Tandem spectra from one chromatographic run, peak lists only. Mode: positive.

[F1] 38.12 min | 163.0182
(105.0342,0.16)
(121.0082,0.07)
(122.9041,0.03)
(126.8501,0.03)
(139.0182,0.07)
(163.0185,1.00)

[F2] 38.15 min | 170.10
(72.0453,0.21)
(89.0718,0.34)
(114.9624,0.02)
(121.9709,0.02)
(170.0970,1.00)

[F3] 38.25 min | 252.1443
(54.0412,0.04)
(55.0402,0.04)
(59.0503,0.05)
(98.9849,0.60)
(104.1077,0.49)
(119.8623,0.05)
(252.1438,1.00)

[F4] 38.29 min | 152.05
(58.0663,0.15)
(59.0741,0.22)
(59.9924,0.02)
(84.8743,0.01)
(109.0658,0.02)
(152.0478,1.00)

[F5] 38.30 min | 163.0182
(105.0342,0.21)
(110.0110,0.04)
(112.0669,0.04)
(121.0082,0.05)
(121.0173,0.04)
(126.1385,0.04)
(133.0442,0.04)
(139.0188,0.20)
(163.0185,1.00)

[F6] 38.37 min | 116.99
(56.9659,0.27)
(58.0662,0.36)
(59.0739,0.32)
(70.0662,0.45)
(71.9525,0.10)
(74.0977,0.06)
(88.0766,0.69)
(98.9761,0.73)
(107.9948,0.06)
(116.9865,1.00)

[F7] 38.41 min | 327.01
(75.0431,0.04)
(98.9850,1.00)
(172.8548,0.04)
(174.9925,0.45)
(251.0010,0.18)
(264.7227,0.04)

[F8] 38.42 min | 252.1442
(69.9606,0.03)
(98.9847,0.48)
(104.1077,0.48)
(239.9285,0.04)
(252.1443,1.00)

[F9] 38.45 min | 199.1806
(69.0707,0.25)
(72.0043,0.03)
(74.0974,1.00)
(100.0765,0.35)
(111.1178,0.29)
(120.9799,0.03)
(154.1340,0.04)
(199.1816,0.82)

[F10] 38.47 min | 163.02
(55.9288,0.03)
(65.0812,0.03)
(85.9205,0.04)
(105.0341,0.22)
(119.9785,0.05)
(139.0187,0.08)
(145.1008,0.04)
(163.0188,1.00)

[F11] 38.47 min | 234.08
(112.0741,0.11)
(114.9852,0.07)
(119.9013,0.07)
(128.9539,0.33)
(144.9930,0.78)
(197.1498,0.07)
(234.0768,1.00)

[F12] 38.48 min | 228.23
(56.6483,0.04)
(66.7162,0.03)
(72.1884,0.04)
(80.6794,0.04)
(83.0864,0.11)
(126.3715,0.05)
(129.0554,0.05)
(203.4468,0.04)
(228.2329,1.00)

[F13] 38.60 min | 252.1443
(50.4454,0.03)
(51.5604,0.03)
(64.2410,0.03)
(98.9850,0.47)
(104.1077,0.31)
(104.5098,0.04)
(109.2803,0.04)
(119.5086,0.04)
(137.7338,0.04)
(252.1444,1.00)

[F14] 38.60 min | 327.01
(60.6932,0.04)
(69.2917,0.04)
(98.9850,1.00)
(118.7737,0.05)
(150.4564,0.05)
(161.2962,0.04)
(173.7072,0.05)
(174.9927,0.42)
(251.0007,0.11)

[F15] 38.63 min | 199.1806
(69.0709,0.31)
(72.0453,0.03)
(74.0974,1.00)
(95.0615,0.06)
(100.0764,0.32)
(101.0782,0.03)
(111.1176,0.34)
(152.8187,0.03)
(154.1350,0.06)
(199.1812,0.76)

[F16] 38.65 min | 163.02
(105.0343,0.15)
(139.0184,0.13)
(163.0186,1.00)

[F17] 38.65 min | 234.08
(88.0223,0.10)
(94.9604,0.07)
(112.0740,0.15)
(128.9541,0.16)
(144.9935,0.69)
(179.1078,0.10)
(191.0514,0.07)
(234.0771,1.00)

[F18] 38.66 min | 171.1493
(72.0453,0.28)
(83.0864,0.07)
(89.0718,0.62)
(114.9618,0.02)
(171.1497,1.00)

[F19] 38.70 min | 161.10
(70.9316,0.09)
(119.0193,0.18)
(128.1692,0.08)
(137.0300,0.09)
(161.0965,1.00)

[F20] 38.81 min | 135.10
(73.0658,0.34)
(79.0551,0.31)
(107.0864,1.00)
(116.9864,0.27)

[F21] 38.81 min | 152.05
(58.0663,0.18)
(59.0741,0.23)
(97.0656,0.03)
(107.0861,0.03)
(152.0478,1.00)

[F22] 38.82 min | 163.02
(71.9267,0.03)
(105.0343,0.19)
(121.0082,0.08)
(139.0185,0.07)
(159.9626,0.03)
(163.0186,1.00)

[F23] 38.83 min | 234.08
(112.0743,0.12)
(128.9541,0.16)
(144.9934,0.79)
(234.0768,1.00)

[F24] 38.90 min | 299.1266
(57.0710,0.05)
(107.0917,0.05)
(130.9387,0.40)
(153.0137,0.06)
(187.0015,1.00)
(243.0648,0.11)

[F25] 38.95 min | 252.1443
(65.0856,0.04)
(98.9849,0.55)
(104.1078,0.45)
(126.8365,0.05)
(132.1018,0.08)
(176.0271,0.05)
(178.2087,0.05)
(223.9794,0.05)
(252.1438,1.00)

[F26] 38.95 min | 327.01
(98.9850,1.00)
(174.9928,0.36)
(218.1627,0.04)
(251.0004,0.16)
(275.8833,0.04)
(317.7130,0.04)

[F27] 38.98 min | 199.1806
(69.0709,0.37)
(74.0974,1.00)
(83.0863,0.04)
(95.0610,0.05)
(100.0764,0.46)
(111.1174,0.30)
(113.8975,0.04)
(117.1021,0.05)
(154.1344,0.06)
(199.1813,0.74)

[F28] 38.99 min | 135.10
(63.9442,0.20)
(93.0706,0.21)
(107.0864,1.00)

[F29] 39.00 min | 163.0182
(105.0342,0.08)
(125.8354,0.04)
(139.0187,0.07)
(163.0187,1.00)

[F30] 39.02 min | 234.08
(54.9514,0.08)
(112.0738,0.14)
(128.9539,0.37)
(132.8229,0.09)
(144.9936,0.76)
(167.8353,0.09)
(216.8076,0.09)
(234.0765,1.00)

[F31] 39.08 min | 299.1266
(57.0710,0.06)
(60.8884,0.05)
(94.9334,0.05)
(130.9392,0.45)
(153.0138,0.07)
(158.8727,0.05)
(187.0015,1.00)
(211.9081,0.04)
(243.0643,0.11)
(272.7480,0.06)

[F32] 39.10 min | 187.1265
(83.0865,0.15)
(88.0225,1.00)
(95.1150,0.03)
(130.9393,0.05)
(187.1271,0.88)

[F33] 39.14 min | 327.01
(83.9247,0.04)
(98.9850,1.00)
(128.9539,0.05)
(138.0326,0.04)
(174.9926,0.49)
(251.0036,0.13)

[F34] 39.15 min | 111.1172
(55.0554,0.44)
(69.0709,1.00)
(83.0614,0.10)
(108.8768,0.06)

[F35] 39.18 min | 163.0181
(52.9688,0.03)
(105.0341,0.26)
(121.0079,0.05)
(139.0179,0.08)
(163.0184,1.00)

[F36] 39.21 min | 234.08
(54.0334,0.07)
(73.8953,0.07)
(112.0741,0.36)
(128.9540,0.35)
(144.9935,0.74)
(179.1087,0.10)
(234.0771,1.00)

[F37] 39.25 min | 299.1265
(53.9701,0.04)
(130.9394,0.38)
(153.0145,0.08)
(187.0019,1.00)
(214.0667,0.05)
(243.0644,0.20)

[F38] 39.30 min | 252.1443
(58.0866,0.04)
(98.9850,0.48)
(104.1080,0.39)
(132.1025,0.07)
(252.1442,1.00)

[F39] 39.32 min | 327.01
(72.0975,0.04)
(97.0333,0.04)
(98.9849,1.00)
(174.9929,0.46)
(251.0007,0.22)

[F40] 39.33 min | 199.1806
(69.0707,0.22)
(74.0974,1.00)
(95.0615,0.03)
(100.0765,0.30)
(111.1177,0.26)
(120.1476,0.03)
(154.1348,0.03)
(199.1809,0.64)

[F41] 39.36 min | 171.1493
(72.0454,0.28)
(83.0863,0.04)
(89.0718,0.55)
(118.1531,0.01)
(171.1497,1.00)

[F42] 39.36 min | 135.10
(68.9337,0.37)
(73.0655,0.45)
(93.0707,1.00)
(98.9612,0.40)
(107.0861,0.70)

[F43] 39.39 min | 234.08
(101.0235,0.08)
(112.0742,0.10)
(128.9539,0.33)
(132.0500,0.08)
(144.9936,0.83)
(234.0774,1.00)

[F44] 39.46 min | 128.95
(55.0553,0.58)
(58.9733,0.13)
(60.9939,0.11)
(62.9828,1.00)
(82.0660,0.12)
(83.0866,0.29)

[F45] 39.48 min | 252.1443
(69.9289,0.04)
(75.8860,0.03)
(98.9850,0.41)
(104.1079,0.33)
(114.1095,0.04)
(132.1032,0.04)
(138.8378,0.04)
(252.1445,1.00)

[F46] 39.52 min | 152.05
(58.0662,0.14)
(59.0740,0.25)
(65.9887,0.01)
(107.0865,0.03)
(152.0478,1.00)

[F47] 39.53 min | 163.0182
(72.0454,0.04)
(105.0342,0.20)
(139.0190,0.07)
(163.0185,1.00)

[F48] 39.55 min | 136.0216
(93.0705,0.04)
(95.0863,0.05)
(136.0219,1.00)

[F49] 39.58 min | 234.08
(88.0225,0.08)
(112.0741,0.09)
(128.9540,0.34)
(144.9930,0.71)
(234.0763,1.00)

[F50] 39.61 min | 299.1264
(62.0403,0.05)
(129.0066,0.05)
(130.9388,0.50)
(141.1378,0.06)
(153.0141,0.06)
(187.0018,1.00)
(243.0645,0.22)

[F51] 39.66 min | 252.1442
(59.0503,0.04)
(98.9848,0.48)
(104.1078,0.46)
(132.1021,0.05)
(185.2350,0.04)
(212.8225,0.06)
(252.1447,1.00)

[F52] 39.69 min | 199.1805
(69.0709,0.22)
(74.0974,1.00)
(83.0866,0.03)
(95.0608,0.03)
(100.0765,0.30)
(111.1175,0.28)
(154.1341,0.05)
(199.1813,0.64)

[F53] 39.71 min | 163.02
(78.8952,0.04)
(105.0343,0.21)
(108.0266,0.04)
(109.8763,0.04)
(120.9948,0.03)
(121.0080,0.04)
(139.0183,0.07)
(163.0186,1.00)

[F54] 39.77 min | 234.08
(112.0740,0.15)
(128.9538,0.63)
(144.9936,1.00)
(153.1016,0.10)
(179.1066,0.14)
(196.0639,0.11)
(212.8298,0.12)
(234.0767,1.00)

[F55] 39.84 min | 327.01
(98.9849,1.00)
(119.0122,0.05)
(170.1524,0.04)
(174.9926,0.53)
(210.2328,0.05)
(251.0013,0.17)
(269.3020,0.06)

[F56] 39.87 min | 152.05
(58.0662,0.15)
(59.0740,0.19)
(79.8888,0.01)
(95.0862,0.02)
(110.9746,0.02)
(152.0476,1.00)

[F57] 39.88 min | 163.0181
(72.8759,0.03)
(105.0342,0.21)
(121.0083,0.05)
(137.9566,0.04)
(139.0189,0.06)
(154.8411,0.04)
(160.9863,0.04)
(163.0187,1.00)

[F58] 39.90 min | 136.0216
(52.9947,0.03)
(71.0276,0.03)
(76.0123,0.03)
(81.0708,0.07)
(93.0706,0.07)
(95.0864,0.05)
(107.0858,0.03)
(114.0839,0.03)
(136.0220,1.00)

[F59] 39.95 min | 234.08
(52.9517,0.10)
(73.8918,0.10)
(88.0227,0.14)
(112.0735,0.12)
(128.9538,0.58)
(144.9931,0.86)
(234.0769,1.00)

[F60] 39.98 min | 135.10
(79.0548,0.25)
(107.0862,1.00)

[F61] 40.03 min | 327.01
(98.9850,1.00)
(101.9888,0.04)
(174.9928,0.46)
(251.0012,0.24)
(262.8698,0.04)
(303.1942,0.05)

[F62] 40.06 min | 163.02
(96.9325,0.04)
(105.0341,0.16)
(105.0557,0.04)
(121.0084,0.06)
(139.0181,0.07)
(147.1346,0.04)
(149.8661,0.04)
(163.0185,1.00)

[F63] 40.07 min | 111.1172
(55.0553,0.33)
(69.0709,1.00)
(83.0499,0.10)
(93.0708,0.08)

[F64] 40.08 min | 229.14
(55.0553,0.18)
(83.0863,1.00)
(128.9540,0.29)
(129.0550,0.31)

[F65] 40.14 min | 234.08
(50.8981,0.07)
(63.9535,0.07)
(69.9188,0.07)
(79.0171,0.07)
(112.0737,0.12)
(115.0825,0.08)
(128.9538,0.53)
(129.8362,0.08)
(144.9931,0.79)
(234.0770,1.00)

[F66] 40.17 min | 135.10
(73.0659,0.23)
(79.0556,0.22)
(93.0710,0.30)
(95.9231,0.24)
(107.0861,1.00)
(116.9865,0.38)
(130.9857,0.20)

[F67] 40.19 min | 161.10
(50.5770,0.05)
(57.6570,0.07)
(119.0196,0.42)
(133.0652,0.09)
(161.0965,1.00)

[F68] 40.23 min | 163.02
(72.0640,0.03)
(88.9093,0.04)
(105.0342,0.24)
(139.0186,0.16)
(163.0187,1.00)

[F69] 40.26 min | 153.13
(58.0662,0.48)
(59.0740,1.00)
(83.0505,0.11)
(97.0656,0.15)
(153.1279,0.28)

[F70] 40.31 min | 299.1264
(70.0871,0.04)
(77.0658,0.05)
(130.9390,0.47)
(153.0133,0.07)
(187.0017,1.00)
(188.0035,0.05)
(216.9848,0.05)
(243.0652,0.10)
(248.8658,0.06)

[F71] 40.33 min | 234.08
(57.0710,0.06)
(73.0658,0.06)
(112.0739,0.12)
(128.9541,0.39)
(144.9933,0.82)
(213.2490,0.07)
(234.0768,1.00)

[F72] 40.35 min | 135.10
(93.0709,0.63)
(106.1162,0.68)
(107.0863,1.00)

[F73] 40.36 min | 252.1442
(93.9825,0.06)
(98.9849,0.74)
(104.1076,0.42)
(106.0941,0.06)
(149.0608,0.08)
(195.1238,0.08)
(205.1221,0.10)
(233.1180,0.28)
(234.1216,0.10)
(252.1443,1.00)

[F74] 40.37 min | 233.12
(69.0345,0.10)
(112.0737,0.15)
(121.0294,0.03)
(144.9935,0.50)
(149.0603,0.71)
(150.0636,0.04)
(205.1230,1.00)
(206.1270,0.10)
(233.1180,0.60)

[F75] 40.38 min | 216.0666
(74.0972,0.03)
(111.0445,0.03)
(144.9935,1.00)
(155.0714,0.03)
(173.0821,0.03)
(216.0675,0.11)

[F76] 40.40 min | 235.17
(112.0740,0.20)
(123.8592,0.02)
(144.9936,0.75)
(145.9969,0.10)
(146.9888,0.06)
(149.0607,0.02)
(150.0634,0.03)
(179.1073,0.04)
(206.1266,0.08)
(235.1700,1.00)

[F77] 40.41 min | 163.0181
(75.9078,0.03)
(94.0305,0.04)
(105.0344,0.22)
(121.0085,0.04)
(139.0185,0.14)
(163.0187,1.00)

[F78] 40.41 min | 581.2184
(72.0820,0.02)
(113.0604,0.10)
(139.1085,0.03)
(144.9931,0.21)
(180.1004,0.06)
(302.1041,1.00)
(303.1084,0.03)
(316.3421,0.03)
(581.2170,0.19)

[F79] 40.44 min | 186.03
(83.0867,0.07)
(88.0225,0.29)
(98.0608,0.02)
(130.9387,0.03)
(138.0556,0.04)
(144.0662,0.03)
(163.0186,1.00)
(181.0293,0.89)

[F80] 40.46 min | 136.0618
(60.8985,0.01)
(69.0287,0.01)
(72.9030,0.01)
(78.0429,0.01)
(87.0779,0.01)
(136.0623,1.00)

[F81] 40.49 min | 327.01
(85.9523,0.03)
(97.0209,0.03)
(98.9849,1.00)
(117.9113,0.03)
(140.9080,0.04)
(174.9927,0.50)
(251.0013,0.18)
(258.1481,0.03)

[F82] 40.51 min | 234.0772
(60.9043,0.02)
(112.0739,0.39)
(128.9541,0.24)
(144.9935,1.00)
(149.0604,0.10)
(205.1228,0.09)
(234.0777,0.71)

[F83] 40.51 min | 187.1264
(83.0865,0.12)
(88.0224,1.00)
(130.9389,0.04)
(142.0690,0.03)
(163.0187,0.33)
(164.0227,0.03)
(181.0292,0.24)
(182.0330,0.03)
(187.1270,0.77)

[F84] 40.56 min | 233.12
(52.0768,0.02)
(67.9862,0.02)
(112.0740,0.23)
(144.9934,1.00)
(149.0600,0.25)
(205.1234,0.45)
(233.1182,0.25)

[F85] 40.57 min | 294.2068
(57.0709,0.03)
(85.0293,0.39)
(100.0402,0.04)
(128.9539,0.03)
(193.1228,0.03)
(221.1179,1.00)
(222.1216,0.07)
(238.1447,0.03)
(277.1811,0.42)
(294.2076,0.23)

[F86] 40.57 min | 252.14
(59.0501,0.04)
(62.9829,0.06)
(69.0346,0.04)
(98.9850,1.00)
(104.1078,0.48)
(124.9385,0.04)
(136.0629,0.06)
(138.0163,0.04)
(146.9894,0.04)
(205.1227,0.06)

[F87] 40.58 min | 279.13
(57.0709,0.08)
(71.0865,0.03)
(113.0609,0.03)
(147.0922,1.00)
(148.0958,0.07)
(149.0238,0.62)
(150.0263,0.02)
(167.0349,0.07)
(279.1338,0.11)

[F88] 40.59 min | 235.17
(111.0244,0.02)
(112.0741,0.05)
(128.9539,0.93)
(144.9933,0.25)
(179.1060,0.05)
(196.2297,0.03)
(198.7799,0.03)
(235.1699,1.00)

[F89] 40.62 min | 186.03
(83.0867,0.05)
(88.0224,0.59)
(107.0559,0.02)
(121.0081,0.03)
(128.9538,0.03)
(138.0552,0.03)
(139.0184,0.03)
(145.0080,0.03)
(163.0187,0.99)
(181.0293,1.00)

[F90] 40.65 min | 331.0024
(98.9849,1.00)
(174.9926,0.18)
(175.1232,0.03)
(176.9898,0.28)
(252.9978,0.11)
(254.9944,0.03)
(290.3230,0.03)
(309.8889,0.03)

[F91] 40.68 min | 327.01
(98.9850,1.00)
(174.9928,0.46)
(251.0002,0.13)

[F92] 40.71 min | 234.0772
(54.9149,0.03)
(57.0709,0.03)
(112.0738,0.12)
(123.9077,0.03)
(128.9539,1.00)
(134.1211,0.03)
(144.9936,0.30)
(149.0608,0.05)
(234.0782,0.16)

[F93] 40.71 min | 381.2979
(59.9552,0.02)
(128.9540,0.11)
(340.8826,0.03)
(381.2986,1.00)

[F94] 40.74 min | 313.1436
(57.0709,0.03)
(71.0866,0.05)
(91.0123,0.04)
(91.0550,1.00)
(149.0237,0.49)
(190.7793,0.04)

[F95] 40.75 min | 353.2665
(55.0050,0.02)
(64.9640,0.02)
(102.8837,0.03)
(103.0761,0.17)
(118.9304,0.03)
(222.7932,0.03)
(330.9185,0.05)
(353.2670,1.00)

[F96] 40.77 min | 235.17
(57.0712,0.02)
(113.0606,0.02)
(128.9540,1.00)
(144.9931,0.09)
(179.1071,0.03)
(235.1693,0.79)

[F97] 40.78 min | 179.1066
(57.0345,0.40)
(69.9148,0.03)
(88.0224,0.16)
(105.8899,0.03)
(107.0619,0.03)
(151.0759,0.17)
(161.9276,0.03)
(172.8706,0.03)
(179.1069,1.00)

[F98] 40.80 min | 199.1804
(55.0555,0.02)
(69.0709,0.22)
(71.0501,0.02)
(74.0974,1.00)
(75.1008,0.03)
(83.0864,0.04)
(100.0764,0.29)
(111.1176,0.32)
(175.9858,0.02)
(199.1814,0.68)

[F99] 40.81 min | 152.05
(50.9821,0.01)
(53.0233,0.01)
(57.9643,0.01)
(58.0662,0.14)
(59.0740,0.19)
(61.9426,0.01)
(87.0288,0.01)
(109.0666,0.01)
(134.0605,0.01)
(152.0477,1.00)

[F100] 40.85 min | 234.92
(74.1028,0.02)
(128.9540,1.00)
(136.1043,0.02)
(144.9939,0.20)
(179.1074,0.05)

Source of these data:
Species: Geodermatophilaceae_bacterium
Acquired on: Q Exactive
Preparation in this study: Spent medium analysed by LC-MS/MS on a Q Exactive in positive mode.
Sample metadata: material: spent medium; strain: URHB0062; treatment: bacterial isolate incubation in plant exudates; method: Q Exactive, positive mode, LC-MS/MS
Dataset: Avena isolates exudates uptake
